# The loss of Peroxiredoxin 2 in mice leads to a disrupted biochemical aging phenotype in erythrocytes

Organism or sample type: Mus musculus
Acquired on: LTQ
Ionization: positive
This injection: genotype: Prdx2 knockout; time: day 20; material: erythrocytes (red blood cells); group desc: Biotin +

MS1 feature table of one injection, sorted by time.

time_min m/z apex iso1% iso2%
5.30 723.1 5.8e4 57 -
5.30 713.4 3.8e4 67 -
5.30 408.4 3.2e4 - -
5.30 722.4 2.9e4 - -
5.30 540.5 2.5e4 - -
5.30 613.9 1.8e4 - -
5.30 769.4 1.4e4 - -
5.30 688.1 1.3e4 - -
5.30 707.9 1.2e4 - -
5.31 750.4 4.9e4 - -
5.31 839.2 4.8e4 - -
5.31 168.2 4.3e4 - -
5.31 725.3 3.3e4 - -
5.31 697.3 2.2e4 - -
5.31 850.5 2.2e4 - -
5.31 663.6 2.0e4 - -
5.31 518.7 1.8e4 - -
5.31 842.8 1.7e4 - -
5.31 219.5 1.3e4 - -
5.31 315.2 4.2e4 - -
5.31 244.2 3.9e4 - -
5.31 851.6 3.6e4 - -
5.31 179.3 2.4e4 - -
5.31 545.8 2.1e4 - -
5.31 504.4 1.8e4 - -
5.31 888.2 1.6e4 - -
5.31 553.3 1.6e4 - -
5.31 894.4 1.6e4 - -
5.32 828.6 4.1e4 - -
5.32 630.4 3.7e4 - -
5.32 728.1 3.2e4 - -
5.32 878.0 3.0e4 - -
5.32 532.3 2.8e4 - -
5.32 875.8 2.7e4 - -
5.32 802.4 2.6e4 - -
5.33 830.9 5.8e4 - -
5.33 875.1 4.3e4 - -
5.33 705.8 4.2e4 - -
5.33 727.5 4.1e4 - -
5.33 342.3 3.5e4 - -
